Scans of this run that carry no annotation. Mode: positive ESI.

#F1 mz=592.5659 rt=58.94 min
546.7141 : 4
574.6608 : 100
575.6282 : 6

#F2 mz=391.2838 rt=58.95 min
113.1227 : 36
149.0401 : 94
149.8876 : 5
167.0925 : 16
279.1969 : 100
280.2034 : 2
373.4251 : 2

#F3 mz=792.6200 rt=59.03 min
124.9999 : 3
184.0733 : 100
185.0768 : 14
186.0776 : 12
187.0815 : 3
262.2528 : 5
263.2559 : 5
264.2700 : 5
265.2721 : 4
651.5310 : 2

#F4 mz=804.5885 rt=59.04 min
184.1152 : 8
294.3682 : 3
387.4199 : 3
390.4044 : 6
392.3993 : 100
413.4134 : 42
415.5116 : 2
416.4414 : 8
418.4336 : 9
444.4335 : 6
446.4309 : 3
605.6747 : 3
619.7090 : 3
621.7117 : 2
663.7002 : 6
745.6390 : 13
746.6886 : 2
786.7601 : 25

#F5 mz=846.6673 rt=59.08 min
184.0874 : 10
659.9251 : 6
660.9805 : 11
661.7778 : 64
663.8386 : 2
684.8103 : 4
704.7249 : 3
705.7112 : 100
706.9792 : 2
787.8525 : 4
788.7561 : 41
803.8951 : 4
814.6606 : 2
829.1013 : 2

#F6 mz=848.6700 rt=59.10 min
184.0601 : 58
184.7739 : 2
663.7519 : 3
706.7881 : 3
707.7656 : 100
789.6648 : 14
790.7687 : 3
830.8335 : 5
831.7279 : 2

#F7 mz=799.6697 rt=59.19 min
184.1033 : 100
185.1172 : 16
658.7657 : 2
659.7406 : 18
677.7115 : 3
741.6841 : 7
757.6849 : 29
782.8643 : 21

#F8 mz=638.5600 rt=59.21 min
337.3358 : 7
338.3419 : 13
339.3331 : 19
340.3474 : 14
341.3574 : 10
601.6256 : 2
603.6312 : 100
620.7117 : 11
621.6781 : 90

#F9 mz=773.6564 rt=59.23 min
184.0700 : 100
185.0238 : 18
385.3436 : 11
390.3434 : 33
605.7202 : 6
631.6588 : 5
632.7872 : 7
633.6843 : 54
650.7463 : 10
731.7196 : 11
756.6953 : 21

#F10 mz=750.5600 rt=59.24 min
184.0456 : 9
185.0550 : 2
361.3201 : 24
364.3105 : 59
365.2997 : 9
366.2716 : 5
386.3525 : 5
387.3201 : 23
390.3291 : 100
609.6387 : 20
626.6888 : 7
663.5311 : 6
707.6875 : 5
732.6243 : 29

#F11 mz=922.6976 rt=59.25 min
492.5527 : 4
592.7950 : 3
593.8339 : 5
631.6465 : 4
649.6136 : 4
735.8472 : 4
736.9686 : 12
737.7814 : 100
790.8364 : 9
791.7610 : 30
827.9984 : 3
837.7305 : 7
861.8004 : 7
862.7784 : 58
863.8536 : 9
864.7931 : 70
870.0105 : 4
876.5078 : 5
877.2351 : 3
888.0450 : 6
904.7657 : 18
905.8137 : 15

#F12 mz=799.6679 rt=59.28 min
184.0856 : 100
184.9444 : 3
657.7211 : 2
658.7419 : 25
781.8060 : 22

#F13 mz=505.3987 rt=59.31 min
141.0822 : 11
193.2026 : 13
239.2448 : 11
277.3381 : 16
295.3559 : 19
317.3943 : 12
319.3861 : 12
323.3824 : 19
332.7642 : 11
337.3853 : 22
379.4012 : 25
383.3736 : 10
417.3505 : 14
433.7924 : 12
445.4956 : 32
446.3824 : 18
447.3784 : 100
455.7657 : 24
459.4474 : 15
469.6937 : 55
471.5645 : 14
488.5880 : 66

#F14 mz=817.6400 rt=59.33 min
125.0000 : 3
184.0732 : 100
185.0768 : 29
186.0775 : 20
187.0813 : 3

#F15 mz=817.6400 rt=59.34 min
184.0816 : 100
185.0845 : 32
186.1070 : 21
187.0952 : 3
632.5761 : 27
634.4482 : 3
637.7584 : 7
676.8246 : 7
694.5906 : 2
757.9734 : 3
758.7061 : 12
774.7217 : 4
799.8572 : 5

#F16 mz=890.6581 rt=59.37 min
184.0267 : 100
554.4919 : 2
683.7534 : 3
705.6973 : 32
758.6605 : 4
759.7241 : 13
792.7225 : 3
803.7417 : 7
830.7511 : 6
831.6666 : 5
872.0928 : 3
872.8442 : 6
873.7517 : 2

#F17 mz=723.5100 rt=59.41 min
109.1009 : 4
111.1044 : 4
146.9817 : 21
184.0732 : 100
185.0767 : 39
186.0772 : 26
217.8890 : 3
340.0040 : 15
369.2728 : 3
572.4975 : 6
577.5107 : 5
599.4952 : 6
599.5533 : 4
603.5402 : 5
625.5145 : 5

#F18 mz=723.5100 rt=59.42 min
184.0858 : 75
185.0707 : 25
186.1143 : 13
340.0476 : 12
371.1694 : 4
577.7518 : 6
594.4194 : 5
598.7269 : 22
599.6504 : 38
608.6021 : 5
624.7553 : 7
625.6943 : 40
663.6445 : 5
664.6736 : 16
667.7302 : 5
677.5620 : 5
678.5859 : 11
679.7081 : 6
704.8873 : 7
705.8032 : 35
706.5095 : 100
714.4105 : 6

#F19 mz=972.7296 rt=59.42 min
103.0651 : 4
184.0732 : 100
185.0768 : 8
252.2679 : 7
264.2686 : 69
282.2790 : 7
295.1040 : 3
319.1786 : 21
328.9049 : 4
408.8796 : 4
410.1063 : 4
499.1936 : 3
504.6823 : 4
547.1935 : 4
624.2736 : 4
693.3141 : 4
719.1080 : 4
735.1801 : 4
955.9649 : 4
972.7283 : 11

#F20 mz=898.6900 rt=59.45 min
184.0668 : 9
599.4310 : 10
600.4459 : 34
601.4896 : 10
603.7673 : 8
614.5985 : 17
625.8897 : 7
663.6654 : 19
711.8472 : 15
712.7660 : 19
713.7837 : 100
757.8363 : 58
800.9520 : 6
838.7025 : 95
839.6749 : 36
840.8203 : 35
844.7838 : 8
852.8965 : 9
863.0198 : 6
880.0602 : 7
880.8252 : 59
881.7798 : 40

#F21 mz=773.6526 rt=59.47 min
184.0808 : 100
185.0109 : 2
631.6970 : 5
632.6868 : 57
755.7410 : 16

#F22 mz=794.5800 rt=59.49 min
184.0379 : 29
614.6993 : 2
653.6229 : 100
670.6968 : 4
735.6338 : 17
751.6598 : 13
776.6764 : 3

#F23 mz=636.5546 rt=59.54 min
289.3518 : 3
313.3103 : 16
337.2936 : 10
339.3373 : 14
363.3698 : 13
601.6557 : 69
618.9751 : 9
619.6702 : 100

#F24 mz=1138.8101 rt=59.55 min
418.3875 : 24
459.2681 : 26
461.7646 : 39
507.4102 : 27
511.5943 : 24
528.4689 : 55
533.5398 : 36
536.4521 : 25
538.6382 : 39
652.9371 : 50
837.1223 : 32
856.7440 : 28
858.8735 : 30
859.8708 : 31
883.2245 : 31
938.8491 : 33
962.2931 : 29
1041.0657 : 34
1059.0922 : 23
1079.9270 : 30
1095.3289 : 25
1121.0830 : 100

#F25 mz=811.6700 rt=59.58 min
184.1206 : 100
185.0738 : 3
628.6920 : 2
670.7546 : 9
752.7646 : 13
793.8462 : 19

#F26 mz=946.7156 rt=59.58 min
132.1093 : 3
140.0369 : 3
184.0730 : 45
204.0091 : 3
214.1093 : 3
218.2583 : 3
240.8191 : 3
252.2692 : 8
264.2684 : 100
282.2789 : 14
287.1370 : 3
293.2804 : 3
350.2735 : 3
356.8670 : 3
364.1705 : 4
367.8687 : 3
421.5021 : 3
586.5914 : 5
604.5922 : 8
654.8132 : 4
728.2321 : 3
861.8749 : 3

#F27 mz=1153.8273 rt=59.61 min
503.3690 : 11
516.5188 : 9
519.5229 : 9
527.0911 : 11
531.5519 : 11
543.5520 : 15
578.6364 : 13
654.5131 : 10
689.6289 : 9
775.5953 : 10
825.9760 : 13
840.9998 : 12
1025.4442 : 15
1075.9095 : 8
1094.1110 : 32
1108.5081 : 17
1111.5753 : 14
1119.0785 : 16
1122.0229 : 14
1136.1420 : 100
1137.7614 : 14
1145.5898 : 17

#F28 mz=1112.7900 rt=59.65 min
365.2893 : 8
391.7792 : 17
459.4065 : 24
460.4077 : 12
485.6745 : 8
491.8386 : 6
502.3196 : 6
506.5073 : 6
529.3108 : 8
623.7797 : 7
751.9608 : 11
778.2161 : 8
799.0767 : 12
877.6387 : 12
883.7104 : 11
903.0488 : 9
999.1249 : 8
1026.6111 : 9
1081.1221 : 12
1095.1128 : 100
1095.8674 : 14
1112.7805 : 46

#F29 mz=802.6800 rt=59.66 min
184.1009 : 79
185.0511 : 16
186.2006 : 7
386.2859 : 5
414.3977 : 2
418.4243 : 3
519.4133 : 2
537.3920 : 3
617.7515 : 3
639.7644 : 3
640.8132 : 71
661.7947 : 19
678.7493 : 3
679.7489 : 10
743.6387 : 4
744.9213 : 2
759.6893 : 100
784.8259 : 15
802.6819 : 20

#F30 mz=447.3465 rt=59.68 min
83.1198 : 2
85.1078 : 25
141.1156 : 69
141.9281 : 2
149.0830 : 5
167.0642 : 2
287.9894 : 5
289.2037 : 100
307.2927 : 34
429.4885 : 3

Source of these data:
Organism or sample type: Mus musculus; MERS coronavirus
Instrument: LTQ Orbitrap Velos
Study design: Lipidomics of lungs from hDPP4 transgenic mice infected with mouse-adapted icMERS-CoV at two doses, compared with mock-infected controls, sampled on days 2, 4 and 7. The study is part of a multi-omics compendium of host responses to viral infection.
Time: day 7
Material: lung
Strain: C57BL/6J-hDPP4
Treatment: icMERS-CoV MA1 infection, 5x10^6 pfu
Dose: 5x10^6 pfu
Method: lipidomics LC-MS/MS positive mode, LTQ Orbitrap Velos, HSS T3
Study: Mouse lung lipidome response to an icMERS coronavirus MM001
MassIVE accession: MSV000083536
